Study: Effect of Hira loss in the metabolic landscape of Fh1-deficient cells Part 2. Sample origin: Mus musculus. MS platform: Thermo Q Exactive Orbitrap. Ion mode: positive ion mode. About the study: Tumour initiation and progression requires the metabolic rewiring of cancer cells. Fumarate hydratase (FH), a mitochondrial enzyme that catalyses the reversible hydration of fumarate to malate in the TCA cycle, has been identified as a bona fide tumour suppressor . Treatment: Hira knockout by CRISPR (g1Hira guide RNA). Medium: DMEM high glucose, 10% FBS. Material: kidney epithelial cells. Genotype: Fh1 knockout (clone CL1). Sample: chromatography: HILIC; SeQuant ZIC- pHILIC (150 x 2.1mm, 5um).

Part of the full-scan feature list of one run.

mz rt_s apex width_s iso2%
220.101 250 5.6e5 29 -
319.140 250 3.2e5 17 -
319.054 250 2.2e5 6 -
132.075 250 1.7e5 14 -
79.021 251 1.3e6 38 -
132.109 251 1.2e6 19 -
132.091 251 5.9e5 17 -
204.113 251 4.1e5 12 -
174.014 251 3.6e5 27 -
530.142 251 2.3e5 9 -
136.112 251 2.0e5 5 -
350.192 252 6.0e5 19 -
88.076 252 4.6e5 21 -
452.167 252 3.6e5 22 -
202.071 252 2.5e5 21 -
99.055 252 2.1e5 10 -
349.117 252 1.9e5 10 -
310.139 254 2.1e5 17 -
385.101 255 4.1e5 28 -
204.132 255 3.6e5 22 -
212.105 255 3.4e5 31 -
431.197 255 2.9e5 50 -
424.186 255 2.3e5 10 -
132.085 256 1.2e6 6 -
132.088 256 8.8e5 11 -
132.121 256 7.1e5 6 -
132.095 256 6.9e5 34 -
129.102 256 6.7e5 13 -
206.127 256 5.3e5 19 -
132.081 256 4.3e5 6 -
98.984 256 3.9e5 6 -
257.053 256 3.5e5 21 -
86.104 256 2.5e5 9 -
204.153 256 1.8e5 7 -
188.111 256 1.7e5 16 -
86.088 256 1.6e5 10 -
142.948 256 1.3e5 11 -
132.061 257 1.1e6 15 -
204.113 257 5.1e5 15 -
303.056 257 3.0e5 20 -
